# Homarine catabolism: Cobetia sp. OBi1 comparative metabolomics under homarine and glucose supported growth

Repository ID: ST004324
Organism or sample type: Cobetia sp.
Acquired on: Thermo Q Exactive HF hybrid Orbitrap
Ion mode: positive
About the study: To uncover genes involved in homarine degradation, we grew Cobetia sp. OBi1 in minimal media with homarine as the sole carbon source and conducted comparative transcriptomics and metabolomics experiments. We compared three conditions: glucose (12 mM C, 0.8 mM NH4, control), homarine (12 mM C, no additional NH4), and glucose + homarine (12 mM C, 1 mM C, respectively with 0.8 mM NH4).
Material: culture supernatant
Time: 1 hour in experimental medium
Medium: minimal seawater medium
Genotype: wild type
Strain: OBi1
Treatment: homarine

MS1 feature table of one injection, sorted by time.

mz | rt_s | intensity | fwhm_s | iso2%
515.161 | 147 | 3.6e4 | 16 | -
540.117 | 147 | 3.2e4 | 17 | -
328.843 | 147 | 2.8e4 | 13 | -
279.951 | 147 | 2.6e4 | 10 | -
169.002 | 147 | 2.6e4 | 13 | -
147.984 | 148 | 1.3e5 | 26 | -
189.020 | 148 | 4.1e4 | 26 | -
192.889 | 149 | 1.1e5 | 19 | -
500.923 | 149 | 6.0e4 | 19 | -
538.119 | 149 | 5.4e4 | 22 | -
95.019 | 149 | 3.2e4 | 5 | -
84.057 | 149 | 2.8e4 | 6 | -
230.093 | 149 | 2.6e4 | 8 | -
413.988 | 150 | 1.7e5 | 43 | -
194.887 | 150 | 9.1e4 | 19 | -
384.979 | 150 | 8.4e4 | 53 | -
341.873 | 150 | 6.7e4 | 14 | -
254.938 | 150 | 6.4e4 | 16 | -
456.885 | 150 | 4.6e4 | 17 | -
312.910 | 150 | 3.7e4 | 46 | -
236.910 | 150 | 3.0e4 | 15 | -
135.077 | 150 | 3.0e4 | 26 | -
442.870 | 151 | 1.2e5 | 26 | -
339.875 | 151 | 5.4e4 | 18 | -
219.900 | 151 | 5.2e4 | 21 | -
456.027 | 151 | 5.2e4 | 43 | -
221.898 | 151 | 5.1e4 | 22 | -
413.779 | 151 | 5.0e4 | 13 | -
130.967 | 151 | 4.0e4 | 18 | -
383.114 | 151 | 3.6e4 | 8 | -
384.403 | 151 | 3.0e4 | 21 | -
164.137 | 151 | 2.9e4 | 12 | -
411.781 | 151 | 2.9e4 | 12 | -
195.088 | 151 | 2.8e4 | 57 | -
244.191 | 151 | 2.6e4 | 6 | -
286.213 | 151 | 2.4e4 | 7 | -
444.868 | 152 | 1.2e5 | 26 | -
239.945 | 152 | 6.4e4 | 24 | -
145.979 | 152 | 5.6e4 | 26 | -
121.967 | 152 | 4.1e4 | 16 | -
234.912 | 152 | 3.7e4 | 19 | -
227.432 | 152 | 3.4e4 | 17 | -
302.306 | 152 | 3.3e4 | 28 | -
416.021 | 152 | 3.0e4 | 21 | -
127.062 | 152 | 2.8e4 | 11 | -
152.949 | 152 | 2.6e4 | 7 | -
343.871 | 152 | 2.3e4 | 6 | -
164.007 | 153 | 1.3e5 | 26 | -
397.974 | 153 | 1.0e5 | 58 | -
370.963 | 153 | 8.4e4 | 42 | -
263.084 | 153 | 5.0e4 | 108 | -
473.266 | 153 | 3.9e4 | 36 | -
180.982 | 153 | 3.7e4 | 78 | -
403.026 | 153 | 3.6e4 | 20 | -
238.915 | 153 | 3.4e4 | 18 | -
129.066 | 153 | 3.3e4 | 103 | -
415.777 | 153 | 3.3e4 | 11 | -
342.055 | 153 | 3.0e4 | 9 | -
398.995 | 154 | 1.9e5 | 64 | -
400.993 | 154 | 8.7e4 | 47 | -
502.921 | 154 | 6.4e4 | 17 | -
359.966 | 154 | 5.9e4 | 36 | -
458.883 | 154 | 4.4e4 | 23 | -
386.977 | 154 | 4.2e4 | 38 | -
285.201 | 154 | 3.0e4 | 6 | -
213.160 | 154 | 2.8e4 | 10 | -
174.067 | 154 | 2.7e4 | 16 | -
89.072 | 155 | 1.4e5 | 24 | -
357.968 | 155 | 1.0e5 | 59 | -
209.102 | 155 | 8.2e4 | 29 | -
64.017 | 155 | 6.4e4 | 53 | -
226.129 | 155 | 3.9e4 | 22 | -
234.186 | 155 | 3.3e4 | 37 | -
329.149 | 155 | 2.7e4 | 4 | -
458.026 | 155 | 2.3e4 | 7 | -
173.071 | 155 | 1.7e5 | 40 | -
133.134 | 155 | 3.1e4 | 23 | -
114.067 | 155 | 2.7e4 | 14 | -
429.016 | 156 | 8.2e4 | 32 | -
147.978 | 156 | 3.2e4 | 7 | -
663.454 | 156 | 3.0e4 | 15 | -
213.065 | 157 | 2.5e4 | 5 | -
183.113 | 157 | 2.5e4 | 10 | -
339.921 | 158 | 4.3e4 | 44 | -
66.035 | 158 | 4.3e4 | 30 | -
117.066 | 158 | 2.5e4 | 5 | -
143.082 | 159 | 4.5e4 | 37 | -
253.129 | 159 | 3.1e4 | 12 | -
275.278 | 159 | 2.8e4 | 5 | -
116.127 | 159 | 2.7e4 | 8 | -
344.229 | 159 | 2.6e4 | 5 | -
181.015 | 161 | 3.4e4 | 85 | -
158.081 | 161 | 2.9e4 | 15 | -
215.088 | 161 | 2.5e4 | 9 | -
107.086 | 161 | 2.1e4 | 6 | -
84.064 | 162 | 1.7e5 | 237 | -
114.111 | 162 | 6.0e4 | 100 | -
207.124 | 162 | 2.6e4 | 5 | -
213.094 | 162 | 1.9e4 | 6 | -
96.056 | 163 | 1.5e5 | 9 | -
